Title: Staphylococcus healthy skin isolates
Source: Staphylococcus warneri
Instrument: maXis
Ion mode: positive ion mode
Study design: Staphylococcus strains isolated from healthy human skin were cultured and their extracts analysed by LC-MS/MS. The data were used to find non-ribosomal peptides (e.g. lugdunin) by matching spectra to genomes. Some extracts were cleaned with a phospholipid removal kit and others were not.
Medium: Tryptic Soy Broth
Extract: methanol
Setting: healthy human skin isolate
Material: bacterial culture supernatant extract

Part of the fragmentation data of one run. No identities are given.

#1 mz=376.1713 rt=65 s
# mass/charge | I(rel)
358.1560 | 91
340.1424 | 18
312.1560 | 23
262.1253 | 14
261.1197 | 37
247.1209 | 17
246.0881 | 9
245.0746 | 100
233.1240 | 23
229.1171 | 14
227.0656 | 31
217.0826 | 23
205.0952 | 16
201.1215 | 22
199.0696 | 39
188.0713 | 18
181.0600 | 22
136.0751 | 10
133.1042 | 11
132.1002 | 78
116.0677 | 14
86.1003 | 13

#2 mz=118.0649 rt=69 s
# mass/charge | I(rel)
118.0637 | 100
86.0224 | 4

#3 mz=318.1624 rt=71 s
# mass/charge | I(rel)
318.1629 | 65
300.1557 | 21
298.1837 | 17
254.1423 | 22
245.1319 | 67
243.1235 | 28
229.1182 | 69
211.1469 | 22
203.1403 | 18
203.0940 | 22
201.1235 | 83
197.1033 | 20
188.0717 | 18
187.0715 | 100
175.1167 | 18
159.0781 | 40
143.1115 | 25
142.0494 | 19
132.1011 | 42
129.1011 | 24
110.0743 | 26
86.0965 | 24

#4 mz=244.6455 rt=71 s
# mass/charge | I(rel)
243.1341 | 31
227.1370 | 24
217.1334 | 36
205.1482 | 25
202.1210 | 24
196.1225 | 23
184.1504 | 23
184.1123 | 28
183.1407 | 29
180.9354 | 22
173.1326 | 23
173.0966 | 28
158.0436 | 26
148.0351 | 25
147.1097 | 57
147.0737 | 58
129.1024 | 40
120.0805 | 21
104.0531 | 100
86.0949 | 31
85.0305 | 22
84.0783 | 62

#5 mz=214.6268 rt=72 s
# mass/charge | I(rel)
213.1221 | 63
199.1122 | 40
198.1261 | 33
198.0933 | 34
198.0705 | 28
197.1278 | 56
197.0792 | 49
185.1303 | 28
171.1021 | 29
169.1325 | 52
169.0991 | 28
169.0565 | 31
168.1089 | 34
149.1071 | 37
147.1124 | 48
143.0881 | 30
131.0575 | 29
130.0428 | 100
130.0183 | 29
116.0865 | 28
115.0864 | 86
101.0605 | 37

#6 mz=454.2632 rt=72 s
# mass/charge | I(rel)
454.2658 | 88
436.2334 | 17
337.1898 | 8
323.1460 | 11
266.1314 | 10
254.1485 | 7
253.1208 | 7
249.0951 | 7
245.1141 | 9
244.1278 | 100
240.1306 | 16
229.1487 | 27
229.1198 | 16
228.1328 | 18
223.0947 | 7
215.1363 | 65
211.1056 | 9
205.0972 | 8
183.1087 | 6
147.0808 | 9
129.1009 | 13
116.0705 | 9

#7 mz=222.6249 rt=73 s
# mass/charge | I(rel)
221.1146 | 21
214.1404 | 23
213.1532 | 20
209.1404 | 18
202.1173 | 53
201.1165 | 98
195.1502 | 17
186.1679 | 24
185.1678 | 19
184.0986 | 18
183.1407 | 20
177.1015 | 41
173.1275 | 75
163.1242 | 18
130.1083 | 24
130.0490 | 100
129.0654 | 19
115.0810 | 44
102.0556 | 23
88.0447 | 22
86.0997 | 39
84.0470 | 20

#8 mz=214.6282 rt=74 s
# mass/charge | I(rel)
213.1280 | 22
206.0998 | 14
197.1267 | 20
187.1417 | 24
185.1223 | 24
177.0968 | 13
173.1228 | 15
171.1140 | 11
169.1356 | 26
169.0408 | 13
148.0737 | 13
147.1136 | 11
147.0701 | 12
144.1210 | 13
143.1177 | 17
130.0459 | 100
115.0812 | 18
102.0463 | 15
101.0709 | 12
98.1002 | 15
86.0916 | 20
84.0468 | 30

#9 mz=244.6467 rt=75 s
# mass/charge | I(rel)
243.1289 | 69
229.1530 | 36
229.1204 | 52
227.1167 | 40
226.1504 | 71
225.0170 | 37
218.1339 | 54
217.1315 | 100
217.0982 | 92
175.1199 | 36
170.0636 | 40
152.1097 | 35
147.1053 | 44
146.0643 | 47
130.0812 | 45
129.1015 | 73
120.0813 | 32
111.0870 | 35
110.0768 | 35
104.0525 | 58
86.1008 | 71
84.0721 | 33

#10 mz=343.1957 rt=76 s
# mass/charge | I(rel)
341.2180 | 70
326.1681 | 82
325.1816 | 48
309.1448 | 57
268.1309 | 40
266.1194 | 36
262.1341 | 62
249.0727 | 43
245.1345 | 64
244.1250 | 85
239.1353 | 46
229.1568 | 88
229.1202 | 51
227.1048 | 35
212.1022 | 50
197.0947 | 100
176.0791 | 37
173.1322 | 45
171.1125 | 68
155.0870 | 65
148.0635 | 40
127.0738 | 39

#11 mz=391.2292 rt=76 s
# mass/charge | I(rel)
391.2328 | 100
389.2164 | 9
389.1746 | 13
375.2112 | 14
373.1752 | 11
357.2061 | 25
354.1554 | 9
309.1768 | 22
245.1339 | 11
244.1639 | 37
244.1375 | 12
242.1474 | 9
231.1646 | 12
230.1322 | 16
226.1575 | 12
217.1074 | 9
173.1140 | 8
164.1058 | 11
147.1148 | 12
147.0739 | 10
120.0764 | 11
116.0705 | 13

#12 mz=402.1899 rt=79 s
# mass/charge | I(rel)
400.2337 | 100
393.1891 | 57
333.1399 | 28
332.1416 | 57
286.1337 | 21
232.1083 | 38
230.1125 | 58
229.1192 | 25
213.1566 | 23
205.0930 | 39
203.0975 | 51
201.1157 | 26
199.0660 | 29
185.0927 | 22
173.0957 | 40
171.1074 | 24
158.0923 | 23
154.0769 | 20
148.0537 | 21
133.0490 | 22
129.1018 | 25
102.0521 | 41

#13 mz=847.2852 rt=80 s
# mass/charge | I(rel)
847.2811 | 100
807.9927 | 27
750.3250 | 9
749.3157 | 14
731.2903 | 7
675.9735 | 8
603.2446 | 13
582.3223 | 17
568.2095 | 8
474.1887 | 18
457.1708 | 8
428.2498 | 8
345.1516 | 9
328.1241 | 24
327.1329 | 10
310.0942 | 14
282.1066 | 14
276.1281 | 19
259.1004 | 13
244.1276 | 20
230.1150 | 10
199.0760 | 7

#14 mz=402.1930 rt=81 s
# mass/charge | I(rel)
402.1892 | 57
400.2374 | 100
385.1939 | 24
332.1331 | 35
286.1435 | 31
270.1820 | 87
255.1301 | 29
247.1133 | 35
246.1365 | 27
232.1257 | 34
231.1104 | 28
230.1132 | 89
229.1205 | 29
205.1022 | 25
203.1007 | 31
201.1161 | 25
187.1061 | 27
173.1287 | 26
171.1108 | 30
157.0965 | 25
148.0599 | 50
133.0607 | 43

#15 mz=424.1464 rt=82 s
# mass/charge | I(rel)
345.1505 | 31
343.1773 | 24
277.1217 | 25
276.1144 | 25
259.0924 | 36
249.1564 | 44
245.1277 | 23
244.1288 | 88
241.0844 | 37
241.0636 | 27
236.1187 | 22
230.1135 | 29
229.1156 | 33
223.1021 | 40
198.0867 | 37
183.1126 | 25
147.0753 | 100
130.0469 | 47
120.0830 | 54
120.0632 | 39
102.0561 | 24
101.0678 | 33

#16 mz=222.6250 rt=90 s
# mass/charge | I(rel)
214.1113 | 4
213.1675 | 8
213.0880 | 5
202.1248 | 5
201.1216 | 34
201.0809 | 6
196.1324 | 7
194.0584 | 5
190.0368 | 4
181.0957 | 10
173.1274 | 39
148.0652 | 5
131.0568 | 5
131.0428 | 5
130.0497 | 100
130.0141 | 8
123.0658 | 5
115.0831 | 32
102.0529 | 8
89.0332 | 4
88.0355 | 16
84.0443 | 33

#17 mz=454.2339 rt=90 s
# mass/charge | I(rel)
437.2293 | 7
436.2306 | 29
408.2379 | 6
340.6818 | 4
340.1775 | 13
323.1419 | 9
305.1348 | 5
288.1073 | 6
267.1501 | 3
266.1213 | 10
263.1351 | 4
249.0955 | 6
245.1324 | 8
244.1271 | 100
229.1536 | 10
229.1163 | 31
227.1023 | 5
215.1388 | 16
211.1025 | 4
183.1130 | 6
147.0777 | 10
110.0712 | 4

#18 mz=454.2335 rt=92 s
# mass/charge | I(rel)
454.2283 | 5
437.2340 | 7
436.2290 | 17
408.2383 | 5
340.1754 | 3
323.1430 | 14
267.1182 | 3
266.1245 | 7
249.0950 | 4
245.1291 | 10
244.1276 | 100
229.1161 | 11
227.1006 | 6
215.1365 | 15
183.1116 | 8
147.0743 | 5

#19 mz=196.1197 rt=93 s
# mass/charge | I(rel)
196.1165 | 10
191.0818 | 7
179.0854 | 8
169.1276 | 43
166.1057 | 8
166.0712 | 8
148.1087 | 10
142.0562 | 7
141.1360 | 7
134.0982 | 8
130.1089 | 14
130.0824 | 10
129.0940 | 14
129.0595 | 10
122.0766 | 6
121.0832 | 18
120.0810 | 100
120.0618 | 13
106.0376 | 11
101.1104 | 19
100.0691 | 9
84.0834 | 13

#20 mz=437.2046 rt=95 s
# mass/charge | I(rel)
437.2048 | 15
428.2523 | 8
305.1346 | 3
266.1187 | 7
245.1279 | 15
244.1280 | 81
230.1036 | 3
227.1043 | 6
213.1171 | 4
207.1106 | 8
204.1034 | 6
203.1011 | 100
187.1094 | 5
173.0918 | 4
147.0755 | 7
136.0757 | 5
110.0693 | 4

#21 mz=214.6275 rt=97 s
# mass/charge | I(rel)
211.1418 | 5
198.1303 | 4
186.1286 | 6
186.0840 | 4
185.1225 | 14
183.1598 | 6
170.1405 | 4
168.1003 | 7
167.1200 | 4
167.0753 | 4
158.1051 | 4
157.1340 | 28
147.0757 | 10
131.0500 | 6
130.0477 | 100
126.0545 | 4
116.0724 | 6
115.0850 | 25
102.0594 | 6
101.0555 | 6
98.0607 | 5
84.0446 | 25

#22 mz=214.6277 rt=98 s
# mass/charge | I(rel)
213.1211 | 4
209.1346 | 6
199.1116 | 8
198.1249 | 4
185.1261 | 31
183.1463 | 4
181.0970 | 4
168.1009 | 8
166.1217 | 9
157.1310 | 22
156.0812 | 4
147.1122 | 5
143.1016 | 4
131.0533 | 11
130.0497 | 100
115.0842 | 22
102.0575 | 6
98.1012 | 4
86.0961 | 11
85.0531 | 4
84.0446 | 25
84.0239 | 4

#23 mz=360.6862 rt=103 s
# mass/charge | I(rel)
360.6868 | 100
359.1670 | 12
355.1586 | 18
347.1517 | 14
345.1576 | 10
251.1525 | 11
247.1331 | 15
244.1270 | 15
236.1056 | 9
235.1155 | 13
227.1727 | 44
226.1164 | 16
199.1806 | 18
199.1041 | 14
199.0567 | 11
156.0802 | 9
129.1004 | 45
117.0722 | 9
116.0709 | 92
110.0696 | 32
102.0573 | 12
86.0983 | 12

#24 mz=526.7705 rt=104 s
# mass/charge | I(rel)
526.7731 | 80
525.2415 | 14
414.2313 | 17
361.1936 | 25
342.2197 | 17
341.2178 | 68
327.1656 | 24
286.1715 | 18
257.1588 | 12
251.1500 | 44
244.1634 | 34
244.1304 | 34
242.1480 | 13
240.1312 | 17
239.1464 | 24
224.1596 | 12
223.1534 | 39
204.1054 | 13
203.1014 | 100
187.1089 | 18
178.1310 | 23
110.0706 | 26

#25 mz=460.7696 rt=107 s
# mass/charge | I(rel)
460.7689 | 32
459.2506 | 42
458.2486 | 32
253.1271 | 17
245.1153 | 77
245.0725 | 34
244.1320 | 59
242.1862 | 17
235.0938 | 16
232.1282 | 17
231.1149 | 20
230.1146 | 100
229.1559 | 16
229.1170 | 33
218.1210 | 23
217.1122 | 51
215.1461 | 17
199.1809 | 17
187.1056 | 43
183.1092 | 21
133.0656 | 17
86.0970 | 17

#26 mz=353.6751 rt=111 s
# mass/charge | I(rel)
353.6782 | 12
352.1448 | 9
263.0977 | 9
261.1915 | 13
261.1665 | 8
261.0905 | 12
260.1935 | 41
245.0725 | 12
236.1185 | 10
235.1116 | 16
233.0906 | 10
226.1161 | 9
203.0861 | 24
176.0972 | 9
175.0896 | 100
147.1135 | 17
136.0791 | 9
129.1016 | 27
127.0861 | 30
120.0797 | 14
104.0509 | 20
84.0830 | 14

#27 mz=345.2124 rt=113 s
# mass/charge | I(rel)
345.2105 | 100
341.2217 | 9
270.1781 | 35
247.1136 | 14
244.1670 | 11
244.0905 | 9
242.1497 | 9
232.1256 | 37
229.1573 | 15
229.1176 | 21
228.1326 | 11
227.1758 | 17
201.1256 | 12
199.1822 | 11
189.1175 | 9
187.1047 | 10
176.1049 | 11
175.1056 | 51
171.1112 | 16
129.1013 | 23
116.0744 | 12
86.0982 | 23

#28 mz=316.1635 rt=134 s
# mass/charge | I(rel)
273.1388 | 13
272.1338 | 100
258.1621 | 4
255.1034 | 7
240.1306 | 6
230.1551 | 4
229.1530 | 46
229.1167 | 4
227.1122 | 8
213.0812 | 7
202.0887 | 5
201.1185 | 7
200.1506 | 4
197.1258 | 6
188.0933 | 7
183.1466 | 4
183.1230 | 4
148.0602 | 10
130.0507 | 7
129.1012 | 5
120.0806 | 4
102.0556 | 12

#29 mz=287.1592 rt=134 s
# mass/charge | I(rel)
217.1297 | 5
215.1265 | 3
214.1281 | 41
197.1004 | 6
186.1363 | 6
169.1072 | 9
155.0767 | 3
120.0805 | 11
117.0729 | 6
116.0703 | 100
112.0871 | 4
106.0506 | 3

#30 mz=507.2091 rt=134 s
# mass/charge | I(rel)
507.2094 | 100
505.2479 | 35
504.2414 | 16
376.1161 | 16
293.1160 | 10
263.1334 | 30
262.0926 | 10
261.0871 | 38
247.1285 | 17
245.1353 | 11
244.1261 | 45
233.0906 | 30
229.1145 | 20
229.1030 | 17
217.0731 | 10
213.1239 | 22
213.0888 | 10
201.1235 | 13
188.0738 | 13
173.1285 | 9
166.0547 | 21
104.0517 | 14

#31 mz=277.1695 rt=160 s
# mass/charge | I(rel)
267.1313 | 7
264.1271 | 9
263.1370 | 6
254.1700 | 10
239.1395 | 6
230.1541 | 13
230.1220 | 11
229.1558 | 42
220.1398 | 12
212.1027 | 100
211.1419 | 26
197.0694 | 6
196.0637 | 9
195.0758 | 19
184.1057 | 15
183.1490 | 41
167.0832 | 22
132.0999 | 19
125.0728 | 6
88.0591 | 6
87.1018 | 15
86.0961 | 96

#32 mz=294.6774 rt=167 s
# mass/charge | I(rel)
265.1579 | 6
264.1522 | 9
263.1484 | 89
246.1202 | 5
245.1373 | 5
236.1526 | 5
235.1535 | 34
218.1267 | 9
203.1338 | 5
183.1448 | 11
166.0868 | 7
161.0711 | 6
130.0315 | 6
122.0691 | 6
120.0681 | 8
118.0823 | 8
116.0716 | 100
116.0387 | 5
116.0255 | 5
95.0584 | 10
87.1022 | 7
86.0983 | 12

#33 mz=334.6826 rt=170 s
# mass/charge | I(rel)
333.1491 | 4
326.1651 | 4
310.1484 | 10
309.1460 | 8
292.1134 | 4
239.1344 | 3
230.1581 | 9
229.1539 | 58
229.1188 | 30
213.0963 | 5
212.1021 | 40
202.1232 | 8
201.1223 | 100
201.0334 | 4
184.1062 | 11
183.1434 | 6
167.0827 | 12
156.1031 | 7
141.1097 | 3
132.1015 | 5
87.0939 | 4
86.0964 | 12

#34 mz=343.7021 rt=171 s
# mass/charge | I(rel)
311.1821 | 5
278.1525 | 5
253.0897 | 5
243.1342 | 5
230.1585 | 10
229.1540 | 100
214.1298 | 22
213.0829 | 3
198.1059 | 3
197.1006 | 9
186.1295 | 4
169.1063 | 10
120.0815 | 4
116.0694 | 7
112.0855 | 4

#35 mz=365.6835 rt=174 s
# mass/charge | I(rel)
340.1259 | 23
289.1354 | 10
269.1234 | 9
246.1305 | 12
245.1321 | 17
244.1642 | 100
243.1185 | 9
243.0753 | 18
235.1070 | 9
229.1537 | 17
226.1518 | 24
217.1354 | 41
216.0913 | 13
215.0859 | 27
200.1089 | 14
179.0796 | 10
168.0824 | 12
167.0800 | 89
147.1117 | 11
120.0836 | 12
120.0666 | 12
116.0715 | 46

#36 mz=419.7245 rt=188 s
# mass/charge | I(rel)
366.2224 | 33
341.1461 | 22
337.2128 | 25
324.1498 | 23
289.1271 | 27
284.2013 | 21
246.1779 | 38
244.1282 | 27
243.1171 | 27
232.0956 | 29
231.1051 | 30
230.1135 | 100
228.1008 | 34
217.1309 | 34
213.0926 | 58
201.9895 | 28
199.1399 | 55
195.1131 | 21
183.1431 | 23
156.0814 | 25
155.0792 | 67
116.0707 | 50

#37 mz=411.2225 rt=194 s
# mass/charge | I(rel)
409.2034 | 23
385.2462 | 46
367.2198 | 28
273.1630 | 21
272.1657 | 51
272.1398 | 21
270.1586 | 20
254.1566 | 22
245.1178 | 26
244.1248 | 34
241.0791 | 82
230.1572 | 20
229.1532 | 47
226.1532 | 25
215.1315 | 88
213.1240 | 57
213.0873 | 48
195.0719 | 34
171.1437 | 33
169.1313 | 87
167.0845 | 35
116.0698 | 100

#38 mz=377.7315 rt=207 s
# mass/charge | I(rel)
344.1685 | 24
342.1797 | 25
328.2071 | 23
293.1828 | 22
283.2017 | 28
265.1663 | 41
248.1396 | 36
230.1616 | 42
229.1515 | 100
223.1428 | 23
220.0944 | 22
217.1385 | 23
197.1258 | 76
186.1160 | 28
176.0717 | 24
172.1187 | 25
171.1519 | 22
167.0809 | 24
166.0819 | 32
157.0613 | 25
156.1389 | 23
118.0861 | 45

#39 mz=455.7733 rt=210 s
# mass/charge | I(rel)
344.1826 | 48
318.1794 | 29
264.1464 | 25
263.1369 | 45
247.1467 | 58
245.1247 | 22
236.1447 | 24
235.1393 | 100
229.1537 | 33
229.1065 | 24
223.1073 | 28
219.1446 | 65
217.1330 | 62
215.1423 | 37
212.1836 | 22
211.1745 | 22
199.1055 | 22
195.0761 | 22
183.1481 | 22
172.1216 | 32
120.0814 | 65
118.0856 | 39

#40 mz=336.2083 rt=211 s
# mass/charge | I(rel)
297.1871 | 11
296.1893 | 15
263.1389 | 13
257.0940 | 10
229.1570 | 10
217.1333 | 13
199.1425 | 52
195.1054 | 17
195.0696 | 11
183.1312 | 14
171.1466 | 64
171.0849 | 12
169.1320 | 29
167.1188 | 12
166.0515 | 11
132.1026 | 85
130.0614 | 20
121.0878 | 10
120.0798 | 100
104.0665 | 12
99.0669 | 10
86.0973 | 43

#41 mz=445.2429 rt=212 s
# mass/charge | I(rel)
400.2038 | 8
399.2034 | 21
384.2332 | 18
383.2281 | 53
314.1750 | 6
302.1432 | 7
287.1752 | 5
286.1722 | 17
264.1382 | 11
263.1375 | 66
245.1256 | 35
244.1284 | 7
236.1464 | 12
235.1419 | 78
230.1591 | 19
229.1532 | 100
218.1305 | 5
217.1306 | 31
155.0791 | 11
136.0729 | 26
120.0828 | 7
116.0730 | 8

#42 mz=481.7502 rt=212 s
# mass/charge | I(rel)
479.2645 | 7
472.2292 | 7
471.2088 | 5
415.2253 | 10
387.2379 | 10
326.1653 | 13
298.1718 | 6
247.1365 | 9
245.1264 | 21
244.1223 | 6
229.1568 | 18
228.1023 | 9
227.0984 | 14
224.1092 | 11
223.1061 | 81
218.1316 | 7
217.1313 | 24
199.1073 | 7
171.1114 | 16
121.0847 | 11
120.0796 | 100
116.0592 | 6

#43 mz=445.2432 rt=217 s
# mass/charge | I(rel)
436.3044 | 8
383.2239 | 28
339.1917 | 10
338.1834 | 30
320.1725 | 10
313.0774 | 7
297.1156 | 7
286.1694 | 11
264.1343 | 9
263.1363 | 26
259.1658 | 7
251.1522 | 17
245.1273 | 18
236.1456 | 13
235.1415 | 18
230.1597 | 12
229.1532 | 100
223.1537 | 8
211.1431 | 7
205.1050 | 9
183.1408 | 16
116.0693 | 20

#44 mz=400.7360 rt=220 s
# mass/charge | I(rel)
399.2083 | 7
362.1819 | 38
343.1757 | 7
334.1891 | 7
333.1611 | 7
328.1543 | 7
294.0652 | 8
281.1428 | 7
257.1655 | 7
251.1547 | 9
229.1548 | 47
215.1353 | 8
197.1189 | 9
176.1117 | 7
175.1139 | 10
150.0582 | 8
132.1021 | 7
129.1072 | 11
118.0730 | 7
116.0680 | 100
110.0734 | 6
84.0394 | 7

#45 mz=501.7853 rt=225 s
# mass/charge | I(rel)
473.2728 | 14
399.1882 | 9
384.2256 | 9
383.2304 | 43
377.2224 | 15
286.1683 | 16
263.1377 | 8
245.1222 | 17
233.1160 | 9
230.1584 | 24
230.1145 | 10
229.1544 | 100
223.1499 | 9
217.1359 | 10
215.1326 | 12
213.1612 | 15
198.1304 | 9
185.1600 | 26
185.1037 | 8
183.1507 | 16
136.0774 | 8
101.0678 | 14

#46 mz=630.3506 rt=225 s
# mass/charge | I(rel)
628.3101 | 7
627.3557 | 11
627.2607 | 7
583.3163 | 8
439.3011 | 13
415.2140 | 6
383.2194 | 8
344.1499 | 13
275.1145 | 10
245.1123 | 10
244.1206 | 10
230.1558 | 13
229.1530 | 100
229.1092 | 10
217.1344 | 10
215.1358 | 6
215.1056 | 9
211.1439 | 9
199.1041 | 7
187.1043 | 15
183.1481 | 10
116.0748 | 9

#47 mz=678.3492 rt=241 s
# mass/charge | I(rel)
676.4169 | 33
461.2993 | 33
456.2617 | 25
450.2545 | 30
413.2099 | 24
365.2352 | 23
360.1950 | 25
355.1935 | 24
344.1802 | 49
340.1495 | 26
337.1953 | 23
311.1749 | 23
296.1937 | 24
244.1221 | 47
229.1569 | 100
227.0969 | 25
187.0916 | 26
171.0741 | 22
148.0565 | 27
118.0812 | 29
116.0606 | 23
86.0945 | 25

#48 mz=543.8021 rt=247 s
# mass/charge | I(rel)
540.3344 | 7
430.1526 | 7
409.2392 | 7
376.1966 | 9
365.1648 | 11
338.1582 | 8
326.2055 | 24
326.1226 | 7
315.1949 | 7
283.1076 | 9
261.1337 | 15
245.1099 | 8
233.1410 | 27
230.1100 | 10
229.1541 | 38
227.0982 | 8
217.1070 | 8
211.1430 | 11
197.1284 | 8
132.0984 | 7
120.0817 | 9
116.0688 | 100

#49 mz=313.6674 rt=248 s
# mass/charge | I(rel)
302.1275 | 7
301.1276 | 50
295.2234 | 5
274.1384 | 15
273.1335 | 100
231.0875 | 4
211.1428 | 8
206.0510 | 15
200.1627 | 5
188.0411 | 8
183.1462 | 11
178.0618 | 12
160.0526 | 10
117.0748 | 5
116.0708 | 89
86.0975 | 3

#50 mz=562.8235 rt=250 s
# mass/charge | I(rel)
476.6582 | 10
460.3130 | 13
455.2520 | 12
455.2081 | 10
347.2247 | 16
344.1809 | 100
342.1820 | 11
328.1741 | 13
245.1202 | 14
242.1147 | 10
241.1120 | 11
230.1627 | 16
229.1516 | 59
229.1220 | 15
227.0988 | 13
216.1336 | 23
213.1617 | 13
199.1457 | 25
199.1160 | 12
195.0915 | 10
171.1467 | 23
118.0848 | 18

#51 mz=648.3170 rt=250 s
# mass/charge | I(rel)
648.3214 | 100
409.2904 | 25
381.2756 | 24
365.2115 | 36
360.1932 | 40
344.1830 | 32
326.2224 | 27
309.1812 | 29
287.1671 | 27
263.1356 | 32
259.1769 | 34
245.1166 | 36
244.1254 | 46
243.1431 | 24
230.1475 | 25
230.1151 | 44
229.1570 | 85
211.1288 | 40
207.1488 | 25
183.1520 | 41
172.9978 | 24
101.0676 | 24

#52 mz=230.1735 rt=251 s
# mass/charge | I(rel)
213.1621 | 7
213.1221 | 3
212.1620 | 8
212.0740 | 4
188.1098 | 4
185.1788 | 8
184.1698 | 31
181.0961 | 7
155.1168 | 6
151.0848 | 7
133.1069 | 13
132.1023 | 100
132.0662 | 5
118.0876 | 6
99.0815 | 26
86.0954 | 6
86.0823 | 5

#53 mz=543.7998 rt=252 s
# mass/charge | I(rel)
533.2388 | 3
506.2697 | 4
505.2602 | 5
477.2587 | 4
392.1601 | 3
387.1950 | 4
386.1818 | 7
365.1510 | 6
358.1814 | 9
337.1683 | 4
309.1410 | 4
261.1328 | 11
255.1080 | 5
245.1289 | 3
245.1065 | 5
233.1374 | 10
230.1608 | 5
229.1525 | 35
215.1421 | 4
211.1393 | 3
183.1495 | 6
116.0700 | 100

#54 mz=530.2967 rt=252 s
# mass/charge | I(rel)
511.2871 | 11
457.7108 | 11
456.0099 | 11
376.2177 | 19
362.6768 | 11
354.1452 | 10
323.2086 | 13
302.1376 | 10
299.1333 | 34
286.1513 | 13
284.1371 | 13
272.1348 | 14
271.1451 | 15
235.1250 | 10
230.1425 | 11
229.1537 | 100
215.1381 | 16
213.0325 | 14
189.1336 | 14
186.1251 | 11
132.0949 | 11
89.0550 | 12

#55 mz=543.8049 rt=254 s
# mass/charge | I(rel)
505.2448 | 13
486.7927 | 18
477.2449 | 13
440.5374 | 17
376.2266 | 22
345.9613 | 16
315.1754 | 13
309.1601 | 13
298.1207 | 13
273.0342 | 15
263.1446 | 26
254.1891 | 12
244.1451 | 16
236.1313 | 13
234.1355 | 17
233.1433 | 30
230.1061 | 16
229.1527 | 28
215.1337 | 34
177.1107 | 19
169.1739 | 14
116.0686 | 100

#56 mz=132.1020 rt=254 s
# mass/charge | I(rel)
132.1028 | 100
131.1619 | 13

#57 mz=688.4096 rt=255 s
# mass/charge | I(rel)
688.4116 | 12
473.2821 | 15
447.3017 | 12
441.2570 | 34
440.2487 | 56
428.2094 | 18
357.1605 | 20
344.1797 | 25
327.2049 | 21
326.2034 | 13
254.0908 | 12
250.1630 | 25
249.1574 | 100
249.1238 | 14
244.1264 | 95
230.1075 | 19
229.1512 | 44
227.0943 | 12
221.1667 | 39
211.1425 | 13
193.1643 | 21
164.0838 | 12

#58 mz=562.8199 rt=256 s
# mass/charge | I(rel)
472.2248 | 29
464.7572 | 27
359.1928 | 26
345.1814 | 33
344.1809 | 100
245.1334 | 35
244.1641 | 26
230.1615 | 30
230.1125 | 26
229.1602 | 75
229.1169 | 35
227.1049 | 25
227.0667 | 32
217.1245 | 32
199.1405 | 81
199.0963 | 27
185.0862 | 26
166.0807 | 36
120.0715 | 29
118.0862 | 58
116.0681 | 41
106.1394 | 23

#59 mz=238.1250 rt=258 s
# mass/charge | I(rel)
238.1267 | 100
173.1149 | 4
163.0771 | 3
163.0441 | 3
155.0269 | 6
113.1360 | 8
95.0823 | 5

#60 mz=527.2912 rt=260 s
# mass/charge | I(rel)
507.3034 | 8
422.6939 | 9
414.1257 | 7
321.1855 | 7
304.1269 | 7
300.1398 | 13
299.1381 | 100
284.1421 | 14
272.1450 | 14
271.1440 | 31
245.1154 | 10
244.1312 | 13
229.1551 | 47
201.0366 | 8
200.0697 | 85
183.1562 | 13
177.1129 | 7
172.0805 | 12
171.1425 | 6
168.0072 | 8
157.1113 | 8
156.1082 | 8

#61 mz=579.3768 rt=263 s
# mass/charge | I(rel)
531.3484 | 7
496.3077 | 13
383.2241 | 15
343.2239 | 7
328.2101 | 6
315.2091 | 7
314.2076 | 18
302.2039 | 6
296.2003 | 6
245.1142 | 5
242.1849 | 6
242.1630 | 6
229.1614 | 7
215.1298 | 5
202.1262 | 12
201.1216 | 37
189.1224 | 21
187.1409 | 5
174.1297 | 8
173.1273 | 100
86.0999 | 10
86.0882 | 7

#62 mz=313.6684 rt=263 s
# mass/charge | I(rel)
312.1637 | 11
309.0715 | 9
302.1322 | 15
301.1287 | 53
295.1275 | 12
288.8988 | 9
277.2090 | 14
274.1426 | 10
273.1289 | 74
273.0923 | 14
239.1246 | 15
233.1537 | 10
232.0985 | 12
211.1474 | 10
204.0641 | 10
189.0104 | 13
186.0814 | 9
183.1414 | 10
169.0751 | 15
128.0658 | 11
116.0710 | 100
116.0263 | 14

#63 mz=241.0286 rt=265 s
# mass/charge | I(rel)
241.0255 | 100
222.0793 | 9
214.1445 | 9
194.1039 | 10
177.1255 | 8
118.0935 | 13
109.0850 | 12
